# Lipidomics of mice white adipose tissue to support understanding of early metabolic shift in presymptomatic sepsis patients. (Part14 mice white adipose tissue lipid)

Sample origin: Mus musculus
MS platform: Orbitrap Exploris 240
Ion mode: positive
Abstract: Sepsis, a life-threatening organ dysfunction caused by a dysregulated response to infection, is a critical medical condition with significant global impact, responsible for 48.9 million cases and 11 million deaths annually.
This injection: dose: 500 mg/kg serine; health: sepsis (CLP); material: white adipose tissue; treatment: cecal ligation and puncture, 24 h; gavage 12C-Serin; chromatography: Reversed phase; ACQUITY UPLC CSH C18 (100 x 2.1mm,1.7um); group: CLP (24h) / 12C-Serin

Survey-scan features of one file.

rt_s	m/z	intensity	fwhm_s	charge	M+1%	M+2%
39	438.417	2.8e5	10	-	-	-
39	304.264	2.8e5	5	-	-	-
40	442.337	2.6e6	6	1	29	-
40	357.215	2.0e6	5	2	40	-
40	724.966	1.4e6	4	2	84	-
40	667.950	1.2e6	7	2	96	-
40	483.647	9.3e5	3	3	83	-
40	425.311	5.6e5	5	-	-	-
40	266.152	4.7e5	5	-	-	-
40	220.214	3.5e5	6	-	-	-
40	276.056	2.8e5	4	-	-	-
40	445.636	1.1e6	7	3	77	-
40	348.201	6.9e5	5	1	21	-
41	344.207	2.3e6	5	1	19	-
41	498.804	1.8e6	9	2	70	-
41	250.178	1.5e6	6	-	-	-
41	996.601	9.9e5	10	-	-	-
41	211.169	5.1e5	5	-	-	-
41	399.070	4.2e5	3	-	-	-
41	998.606	3.0e5	3	-	-	-
42	441.099	6.0e5	3	-	-	-
42	500.379	5.4e5	5	-	-	-
42	309.131	3.5e5	3	-	-	-
42	326.163	2.9e5	3	-	-	-
42	228.196	3.0e6	6	-	-	-
42	439.101	1.3e6	5	-	-	-
42	304.175	1.3e6	5	-	-	-
42	219.712	9.9e5	7	-	-	-
42	287.149	6.0e5	5	-	-	-
42	263.085	4.1e5	3	-	-	-
43	308.028	1.3e6	3	-	-	-
43	299.062	9.4e5	3	-	-	-
43	627.385	7.5e5	5	1	46	-
44	421.317	2.9e6	3	-	-	-
44	463.364	2.5e6	3	1	32	-
44	435.332	1.3e6	3	-	-	-
44	540.362	7.6e5	8	-	-	-
44	203.086	4.0e6	4	-	-	-
44	652.303	3.1e6	3	1	47	32
44	867.373	2.6e6	3	-	-	-
44	446.254	2.4e6	5	-	-	-
44	219.095	1.8e6	4	-	-	-
44	587.312	1.4e6	3	-	-	-
44	619.284	1.3e6	3	-	-	-
44	279.123	1.3e6	3	-	-	-
44	447.257	1.2e6	3	-	-	-
44	486.266	9.6e5	5	-	-	-
44	472.290	8.6e5	3	-	-	-
45	736.354	3.9e6	4	1	68	21
45	473.265	2.6e6	3	-	-	-
45	325.026	2.1e6	3	-	-	-
45	680.292	1.7e6	3	-	-	-
45	277.107	1.4e6	3	-	-	-
45	640.394	1.3e6	5	2	57	-
45	483.249	1.1e6	4	-	-	-
45	441.208	1.1e6	5	-	-	-
45	910.493	1.1e6	3	-	-	-
45	227.452	7.6e5	5	-	-	-
46	223.064	3.7e6	5	-	-	-
46	514.297	2.5e6	5	1	32	42
46	735.357	1.5e6	3	-	-	-
46	225.043	1.0e6	3	-	-	-
46	997.603	8.1e5	9	-	-	-
46	214.918	4.8e5	15	-	-	-
47	502.280	5.3e5	2	-	-	-
48	272.258	1.4e6	3	1	19	-
48	725.468	6.6e5	5	-	-	-
48	530.311	6.3e5	3	-	-	-
48	483.646	5.9e5	3	-	-	-
48	540.029	4.2e5	6	-	-	-
48	578.374	4.2e5	10	3	68	-
48	429.227	3.7e5	3	-	-	-
48	602.332	3.3e5	3	-	-	-
48	274.274	3.2e5	3	-	-	-
49	390.219	2.3e6	3	1	24	-
49	317.130	4.1e5	3	-	-	-
49	295.101	3.0e5	4	-	-	-
49	373.081	2.9e5	6	-	-	-
50	214.253	2.0e6	3	1	14	-
50	355.070	1.7e6	5	1	30	17
50	288.290	9.6e5	6	-	-	-
50	301.285	6.4e5	3	-	-	-
50	554.176	2.9e5	36	-	-	-
51	472.306	4.0e5	3	1	29	-
51	253.180	3.8e5	3	-	-	-
51	307.032	3.0e5	5	-	-	-
52	567.364	9.9e5	4	1	34	6
52	452.322	4.4e5	3	-	-	-
52	578.039	4.3e5	10	1	37	-
53	470.290	2.6e6	3	1	33	-
53	297.082	2.1e6	4	-	-	-
53	299.062	1.5e6	5	-	-	-
53	225.043	1.1e6	4	-	-	-
53	304.300	8.7e5	4	1	23	-
53	224.062	8.1e5	4	1	10	-
53	414.228	6.2e5	3	-	-	-
53	225.060	6.2e5	4	-	-	-
53	337.075	6.0e5	3	-	-	-
53	748.542	5.1e5	6	1	40	9
53	298.082	4.4e5	4	-	-	-
53	866.556	3.6e5	7	2	85	-
53	792.567	3.1e5	5	1	37	-
53	300.061	3.0e5	7	-	-	-
53	299.078	3.0e5	3	-	-	-
53	641.396	2.9e5	5	-	-	-
53	227.022	2.8e5	3	-	-	-
53	506.267	2.5e6	3	1	30	33
53	266.150	2.0e6	3	1	14	-
53	433.178	1.7e6	3	1	23	31
53	210.087	1.6e6	3	1	10	-
53	704.516	7.1e5	5	1	33	12
53	281.051	4.5e5	6	-	-	-
53	450.204	4.1e5	3	1	27	34
53	530.348	3.9e5	5	1	41	-
53	478.236	3.6e5	3	-	-	-
53	251.128	3.5e5	3	-	-	-
53	430.259	3.0e5	3	1	23	-
53	458.290	2.8e5	4	1	26	-
54	660.489	7.7e5	7	1	35	9
54	297.206	2.9e5	5	-	-	-
55	478.322	1.2e6	4	1	32	7
55	263.121	6.5e5	5	1	18	-
55	255.159	3.2e5	3	-	-	-
55	616.463	9.1e5	7	1	36	7
56	572.437	9.9e5	7	1	32	6
57	528.411	9.7e5	8	1	28	6
57	468.389	4.6e5	5	1	28	-
57	512.416	4.2e5	4	1	30	-
57	556.442	3.0e5	5	1	30	-
58	806.584	3.3e5	5	1	51	-
59	302.305	5.2e5	4	1	22	-
59	360.275	4.1e5	5	1	22	-
59	425.775	3.8e5	7	2	45	-
59	300.290	5.5e5	4	1	19	-
59	762.557	5.2e5	5	1	41	14
59	503.114	3.2e5	5	1	32	-
60	718.531	7.2e5	5	1	40	11
60	291.232	3.2e5	5	1	18	-
60	568.340	3.0e5	4	1	39	-
61	674.505	8.4e5	6	1	37	10
61	372.311	6.8e5	5	1	23	-
61	309.242	6.1e5	5	1	21	-
61	349.235	5.5e5	5	1	20	-
61	442.295	3.7e5	3	1	27	-
61	850.543	7.1e5	7	1	46	-
61	293.211	6.2e5	5	1	18	-
61	325.237	4.8e5	5	1	20	-
61	347.220	4.6e5	5	1	21	-
62	630.479	9.6e5	5	1	36	-
62	277.216	4.1e5	9	-	-	-
62	781.982	3.9e5	7	2	105	-
62	370.295	3.5e5	3	-	-	-
63	484.384	9.7e5	9	1	28	-
63	298.274	4.1e5	8	-	-	-
63	526.293	3.4e5	3	-	-	-
63	355.203	3.3e5	3	-	-	-
63	398.326	3.0e5	5	-	-	-
63	586.453	1.2e6	5	1	27	11
63	544.340	7.7e5	5	1	36	-
64	440.358	1.2e6	5	1	29	-
64	473.064	3.4e5	3	-	-	-
65	355.070	4.0e6	3	1	28	21
65	227.022	2.0e6	3	-	-	-
65	248.059	1.8e6	3	-	-	-
65	282.050	1.5e6	3	-	-	-
65	202.078	1.4e6	6	1	10	-
65	207.032	1.3e6	3	-	-	-
65	542.426	1.3e6	5	1	34	-
65	396.332	1.2e6	4	1	24	-
65	283.047	1.1e6	3	-	-	-
65	226.042	9.5e5	4	-	-	-
65	406.138	8.4e5	3	1	31	-
65	341.108	7.7e5	3	-	-	-
65	227.040	7.6e5	3	-	-	-
65	322.078	7.5e5	3	1	30	-
65	283.031	6.8e5	3	-	-	-
65	229.001	5.8e5	3	-	-	-
65	302.058	5.0e5	3	-	-	-
65	420.154	4.8e5	5	-	-	-
65	549.045	4.8e5	3	1	37	-
65	393.106	4.6e5	3	-	-	-
65	250.038	3.9e5	3	-	-	-
65	375.096	3.5e5	3	-	-	-
65	455.101	3.4e5	3	-	-	-
65	369.200	3.3e5	3	-	-	-
65	203.086	2.9e5	5	-	-	-
65	554.288	8.9e5	4	1	31	-
65	448.185	6.7e5	4	1	33	17
65	379.305	3.8e5	5	-	-	-
65	301.077	3.3e5	3	-	-	-
65	478.177	3.1e5	5	-	-	-
66	498.400	1.3e6	5	1	32	-
66	564.296	6.4e5	3	1	50	-
66	233.190	5.7e5	3	-	-	-
66	502.293	4.7e5	3	-	-	-
67	335.279	1.1e6	4	1	18	-
67	454.374	1.1e6	5	1	24	-
67	620.358	6.4e5	4	1	44	-
67	352.306	5.4e5	5	-	-	-
67	332.331	4.9e5	4	1	31	-
